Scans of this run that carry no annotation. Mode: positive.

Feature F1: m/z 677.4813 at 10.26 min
(677.478,999)

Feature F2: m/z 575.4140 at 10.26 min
(574.400,43)
(575.411,999)

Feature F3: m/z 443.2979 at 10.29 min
(443.294,708)
(443.330,999)

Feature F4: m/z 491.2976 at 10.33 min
(365.155,6)
(491.296,999)

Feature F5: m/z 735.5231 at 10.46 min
(735.520,999)

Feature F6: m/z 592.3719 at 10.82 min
(71.085,869)
(89.059,821)
(95.085,828)
(107.085,938)
(121.100,794)
(127.112,558)
(133.085,999)
(147.116,589)
(152.022,563)
(169.084,851)
(194.230,597)
(195.121,555)
(262.001,570)
(284.339,891)

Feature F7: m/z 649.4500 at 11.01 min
(229.143,10)
(649.446,999)

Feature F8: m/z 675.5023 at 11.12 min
(674.476,39)
(675.498,999)

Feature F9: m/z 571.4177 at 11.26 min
(571.415,999)

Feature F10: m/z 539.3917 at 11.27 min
(243.119,247)
(539.388,999)

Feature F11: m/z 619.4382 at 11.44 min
(619.437,999)

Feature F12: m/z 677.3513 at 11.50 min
(99.927,5)
(116.924,6)
(152.018,5)
(196.961,6)
(240.263,5)
(487.354,10)
(557.404,27)
(558.408,20)
(560.406,5)
(677.349,999)

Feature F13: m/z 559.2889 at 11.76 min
(439.337,30)
(440.339,6)
(479.329,8)
(559.286,999)

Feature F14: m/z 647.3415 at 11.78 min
(527.388,42)
(528.392,29)
(529.395,6)
(647.338,999)

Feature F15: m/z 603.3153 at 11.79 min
(483.363,39)
(484.366,15)
(523.358,11)
(603.312,999)

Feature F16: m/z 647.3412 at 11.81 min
(527.389,33)
(528.393,16)
(647.338,999)

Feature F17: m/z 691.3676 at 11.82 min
(571.415,32)
(572.419,12)
(691.364,999)

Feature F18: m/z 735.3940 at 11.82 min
(615.441,24)
(616.446,15)
(735.390,999)

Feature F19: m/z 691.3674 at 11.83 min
(571.414,33)
(572.419,16)
(691.364,999)

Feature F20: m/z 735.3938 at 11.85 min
(69.992,11)
(134.984,11)
(161.155,12)
(162.815,13)
(198.150,14)
(265.791,18)
(270.269,12)
(383.060,13)
(397.683,12)
(509.993,11)
(615.435,34)
(616.444,54)
(617.443,31)
(735.390,999)

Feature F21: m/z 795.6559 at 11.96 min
(109.101,71)
(140.923,58)
(195.002,643)
(237.987,60)
(241.158,64)
(255.231,74)
(268.913,62)
(272.702,60)
(283.262,999)
(284.265,750)
(312.298,103)
(448.422,59)
(478.448,71)
(706.504,90)

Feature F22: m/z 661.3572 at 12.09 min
(309.279,7)
(541.405,31)
(542.402,8)
(661.354,999)

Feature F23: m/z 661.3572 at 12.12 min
(309.276,5)
(341.265,8)
(365.230,6)
(482.348,6)
(515.307,5)
(541.408,30)
(542.409,14)
(581.393,8)
(655.808,5)
(661.355,999)

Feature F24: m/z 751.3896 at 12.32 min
(58.934,354)
(82.064,397)
(120.086,437)
(149.026,412)
(149.984,426)
(157.125,459)
(222.113,489)
(232.282,441)
(385.719,475)
(503.312,422)
(631.432,999)
(722.320,487)

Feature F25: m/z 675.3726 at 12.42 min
(432.357,6)
(555.420,29)
(556.422,15)
(675.370,999)

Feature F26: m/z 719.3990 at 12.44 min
(385.292,8)
(599.448,29)
(719.395,999)

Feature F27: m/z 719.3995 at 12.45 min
(282.940,6)
(341.264,9)
(599.448,25)
(719.395,999)

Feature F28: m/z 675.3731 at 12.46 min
(82.908,6)
(126.998,5)
(278.986,6)
(336.654,5)
(341.262,11)
(383.947,5)
(401.142,5)
(404.215,6)
(405.715,5)
(435.272,8)
(512.256,6)
(555.418,31)
(660.559,6)
(675.370,999)

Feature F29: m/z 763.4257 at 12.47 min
(86.106,6)
(198.973,17)
(251.735,6)
(282.716,6)
(323.374,6)
(341.053,6)
(434.388,7)
(438.320,7)
(548.127,6)
(568.413,6)
(638.086,6)
(643.464,18)
(644.473,6)
(763.420,999)

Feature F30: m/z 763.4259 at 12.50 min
(65.990,189)
(74.958,237)
(88.117,207)
(125.874,253)
(137.892,259)
(198.974,999)
(282.282,235)
(602.394,289)
(690.205,254)

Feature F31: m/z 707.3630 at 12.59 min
(57.048,376)
(70.007,389)
(161.963,381)
(184.869,390)
(224.019,379)
(239.200,999)
(279.093,405)
(305.683,413)
(310.027,389)
(341.265,651)
(358.316,353)
(433.685,374)
(515.171,395)
(587.408,596)

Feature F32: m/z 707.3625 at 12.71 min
(52.082,275)
(69.891,249)
(82.059,258)
(115.003,254)
(125.875,301)
(143.074,338)
(175.042,275)
(199.132,683)
(238.243,271)
(279.242,262)
(341.264,536)
(587.403,999)
(603.537,298)
(611.052,322)

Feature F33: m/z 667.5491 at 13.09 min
(283.262,142)
(284.266,31)
(309.278,34)
(310.280,26)
(311.293,999)
(312.297,456)
(369.297,84)
(667.550,748)

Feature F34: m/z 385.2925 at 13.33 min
(384.135,7)
(385.141,219)
(385.177,35)
(385.254,38)
(385.291,999)

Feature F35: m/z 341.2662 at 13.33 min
(340.084,8)
(340.392,9)
(341.092,130)
(341.233,69)
(341.265,999)

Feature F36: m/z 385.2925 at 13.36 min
(384.133,9)
(385.143,308)
(385.291,999)

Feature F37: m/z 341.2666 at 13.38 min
(340.085,13)
(340.393,13)
(341.092,236)
(341.232,66)
(341.265,999)

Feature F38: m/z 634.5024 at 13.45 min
(348.250,476)
(349.254,27)
(362.265,290)
(363.269,17)
(376.281,13)
(584.434,10)
(634.502,999)

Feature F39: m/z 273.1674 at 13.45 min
(273.095,101)
(273.130,146)
(273.166,999)

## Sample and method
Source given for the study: environmental samples
MS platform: LTQ Orbitrap Elite
Site: Tijuana River
Material: seawater or river water
Extract: PPL solid-phase extraction
Method: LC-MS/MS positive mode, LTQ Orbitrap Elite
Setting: river water (Tijuana River)
Latitude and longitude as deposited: 32.55 N, 117.08 W
Title: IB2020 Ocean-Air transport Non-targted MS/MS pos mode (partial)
